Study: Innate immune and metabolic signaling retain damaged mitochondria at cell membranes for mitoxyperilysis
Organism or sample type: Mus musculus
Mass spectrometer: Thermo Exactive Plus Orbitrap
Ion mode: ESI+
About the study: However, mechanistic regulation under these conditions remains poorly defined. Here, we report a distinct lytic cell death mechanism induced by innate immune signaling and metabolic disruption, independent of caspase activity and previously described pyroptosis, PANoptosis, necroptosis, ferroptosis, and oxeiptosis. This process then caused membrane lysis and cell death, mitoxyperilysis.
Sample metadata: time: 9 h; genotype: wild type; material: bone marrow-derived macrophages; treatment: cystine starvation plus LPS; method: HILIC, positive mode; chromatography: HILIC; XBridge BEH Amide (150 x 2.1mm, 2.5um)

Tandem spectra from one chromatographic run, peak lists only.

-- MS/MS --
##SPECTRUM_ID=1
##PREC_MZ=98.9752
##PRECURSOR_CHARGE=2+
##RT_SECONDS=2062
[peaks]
56.9651,999
98.9753,470
116.9859,425

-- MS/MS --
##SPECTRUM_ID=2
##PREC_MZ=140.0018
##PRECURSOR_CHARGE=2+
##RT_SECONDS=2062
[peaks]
98.9753,999
116.9859,907
134.9965,552
116.9720,200
56.9651,167
153.0071,64

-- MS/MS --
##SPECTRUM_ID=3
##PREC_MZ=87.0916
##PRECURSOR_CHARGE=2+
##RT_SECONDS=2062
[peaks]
87.0917,999
70.0652,547
59.0606,38
72.9371,37
90.9476,30
59.0494,25

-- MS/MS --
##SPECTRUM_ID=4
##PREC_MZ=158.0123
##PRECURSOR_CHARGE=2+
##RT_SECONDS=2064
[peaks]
116.9719,999
98.9753,480
152.9691,404
116.9858,389
134.9964,223
131.9954,97
134.9586,90
57.9351,71
93.9559,64
170.9798,64
175.9851,46
75.9453,45

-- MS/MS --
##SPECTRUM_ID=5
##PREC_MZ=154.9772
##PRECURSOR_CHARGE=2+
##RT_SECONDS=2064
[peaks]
149.9719,999
131.9614,759
69.9610,106
67.0543,75
167.9825,61
109.1011,45
113.9507,33

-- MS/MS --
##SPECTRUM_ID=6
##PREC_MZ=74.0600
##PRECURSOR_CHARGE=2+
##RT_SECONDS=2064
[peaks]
74.0600,999
57.0338,303
56.0498,135

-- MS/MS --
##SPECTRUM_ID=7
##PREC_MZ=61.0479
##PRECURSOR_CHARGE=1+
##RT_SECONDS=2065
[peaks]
61.0480,999
61.0417,171

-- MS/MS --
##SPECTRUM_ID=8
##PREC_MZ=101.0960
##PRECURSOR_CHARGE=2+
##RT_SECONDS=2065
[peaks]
57.0702,999
59.0606,437
55.0545,314
119.0189,190
60.0446,85
56.0498,77
53.0025,67
59.0494,67
72.0808,60
84.0444,31
83.0491,31

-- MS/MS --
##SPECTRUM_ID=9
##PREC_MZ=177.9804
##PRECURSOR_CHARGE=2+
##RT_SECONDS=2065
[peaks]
118.9673,999
135.9701,657
177.9806,502
154.9646,465
153.9806,384
133.9908,321
159.9699,130
136.9540,112
160.0455,83
136.9778,80
172.9752,69
195.9914,58
95.9512,56
100.9566,56
59.9304,46
88.0215,46
77.9408,36
116.9718,33

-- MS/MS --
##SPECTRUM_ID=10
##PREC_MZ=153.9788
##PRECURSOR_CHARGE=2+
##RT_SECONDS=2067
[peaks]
148.9735,999
130.9629,750
109.9890,348
68.9626,252
153.9794,132
86.9731,119
127.9996,105
171.9894,71
94.9673,66
88.9523,56
70.9418,53

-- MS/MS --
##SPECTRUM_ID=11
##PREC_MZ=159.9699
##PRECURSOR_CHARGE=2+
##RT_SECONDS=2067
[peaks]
118.9673,999
154.9646,377
142.0349,178
136.9541,92
119.0189,86
133.9908,79
178.0560,70
59.9304,68
95.9513,66
172.9753,50
77.9407,45
177.9806,44
100.9567,36

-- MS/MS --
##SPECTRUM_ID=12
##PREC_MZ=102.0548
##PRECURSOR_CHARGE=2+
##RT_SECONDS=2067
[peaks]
56.0498,999
84.0444,323
102.0549,221
60.0446,102
57.0702,54
58.0735,50
74.0600,46

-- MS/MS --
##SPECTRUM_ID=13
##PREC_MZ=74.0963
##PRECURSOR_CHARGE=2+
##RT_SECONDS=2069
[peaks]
74.0964,999
57.0338,86
56.0498,47

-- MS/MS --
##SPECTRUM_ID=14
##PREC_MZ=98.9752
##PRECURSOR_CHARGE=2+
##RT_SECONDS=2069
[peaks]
56.9650,999
98.9753,477
116.9858,434

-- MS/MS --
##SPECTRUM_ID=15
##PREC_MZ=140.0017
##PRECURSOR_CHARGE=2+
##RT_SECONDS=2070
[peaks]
98.9753,999
116.9858,939
134.9964,550
116.9719,218
56.9650,158
153.0069,75

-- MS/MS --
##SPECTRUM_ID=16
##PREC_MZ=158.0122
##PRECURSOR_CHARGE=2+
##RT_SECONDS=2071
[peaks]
116.9718,999
98.9753,495
116.9858,419
152.9690,372
134.9964,230
131.9953,102
134.9585,96
57.9350,74
93.9558,64
170.9796,56
75.9452,45
175.9850,37

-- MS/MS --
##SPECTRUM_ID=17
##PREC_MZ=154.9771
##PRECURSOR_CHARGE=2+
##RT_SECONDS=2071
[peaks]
149.9718,999
131.9613,738
69.9610,124
67.0543,69
167.9824,58
109.1011,41
154.9772,37

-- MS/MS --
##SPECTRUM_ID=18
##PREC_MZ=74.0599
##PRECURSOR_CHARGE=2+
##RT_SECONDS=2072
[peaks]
74.0600,999
57.0337,288
56.0497,152

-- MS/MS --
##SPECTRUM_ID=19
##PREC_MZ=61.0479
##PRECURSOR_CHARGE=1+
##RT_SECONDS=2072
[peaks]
61.0479,999
61.0416,176

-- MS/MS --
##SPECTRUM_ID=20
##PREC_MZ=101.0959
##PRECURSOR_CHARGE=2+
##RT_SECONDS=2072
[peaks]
57.0701,999
59.0606,385
55.0545,303
119.0189,156
56.0498,91
60.0446,78
59.0494,62
53.0025,59
72.0807,42

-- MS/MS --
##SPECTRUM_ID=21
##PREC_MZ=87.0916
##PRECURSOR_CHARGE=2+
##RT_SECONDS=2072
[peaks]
87.0916,999
70.0651,533
59.0494,32
59.0606,30
90.9476,28
72.9370,26

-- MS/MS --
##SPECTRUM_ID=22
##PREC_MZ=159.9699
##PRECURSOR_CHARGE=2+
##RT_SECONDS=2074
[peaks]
118.9673,999
154.9646,377
142.0348,203
136.9540,101
119.0189,95
178.0559,86
133.9908,80
59.9305,79
95.9513,65
172.9752,52
77.9407,50
177.9804,37
137.0294,32
100.9566,32
116.9718,30

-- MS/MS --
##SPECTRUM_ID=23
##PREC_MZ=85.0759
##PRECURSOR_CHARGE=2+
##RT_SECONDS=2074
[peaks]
85.0760,999
68.0496,330
58.0654,160
67.0543,119
57.0701,30
56.0497,25
57.0337,23
53.0025,19
63.7899,17
93.8612,17
83.3783,16
60.0145,16
58.5963,15
93.5253,15

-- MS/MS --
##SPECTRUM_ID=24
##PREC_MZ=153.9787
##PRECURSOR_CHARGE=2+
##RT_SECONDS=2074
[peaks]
148.9734,999
130.9629,730
109.9889,289
68.9626,248
86.9730,115
153.9795,109
127.9996,97
171.9893,64
88.9523,63
70.9418,58
94.9673,56
166.9839,33

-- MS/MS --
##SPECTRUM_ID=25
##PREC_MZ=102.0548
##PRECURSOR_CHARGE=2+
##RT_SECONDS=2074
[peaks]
56.0497,999
84.0443,302
102.0549,240
60.0446,118
57.0701,70
74.0600,54
58.0735,47

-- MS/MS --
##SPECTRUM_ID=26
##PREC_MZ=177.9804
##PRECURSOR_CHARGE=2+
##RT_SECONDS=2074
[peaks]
118.9673,999
135.9700,658
154.9646,497
177.9805,468
153.9806,410
133.9908,304
159.9700,133
136.9541,130
172.9752,99
136.9779,78
160.0456,71
88.0215,68
195.9914,54
95.9512,45
59.9305,40
77.9407,38
100.9567,30

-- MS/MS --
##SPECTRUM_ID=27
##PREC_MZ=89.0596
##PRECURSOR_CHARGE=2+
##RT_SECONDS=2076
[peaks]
89.0596,999
58.0290,185
72.0807,128
72.0444,103
71.0685,34
103.6288,27
87.0037,25
65.4213,24
71.4702,23
77.1939,23
68.6372,21
69.2272,21

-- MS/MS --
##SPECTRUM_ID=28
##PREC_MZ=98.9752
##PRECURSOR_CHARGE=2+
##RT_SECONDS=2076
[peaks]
56.9651,999
98.9753,506
116.9858,435

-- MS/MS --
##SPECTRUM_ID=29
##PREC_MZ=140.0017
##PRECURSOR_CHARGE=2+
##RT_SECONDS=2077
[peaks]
98.9753,999
116.9858,945
134.9964,574
116.9719,181
56.9650,152
153.0067,55

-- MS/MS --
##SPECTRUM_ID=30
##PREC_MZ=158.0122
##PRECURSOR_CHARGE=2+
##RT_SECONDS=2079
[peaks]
116.9718,999
98.9752,461
116.9857,384
152.9690,363
134.9963,197
131.9953,97
134.9585,93
57.9350,73
93.9558,68
170.9796,55
175.9850,45
75.9452,43
56.9650,36
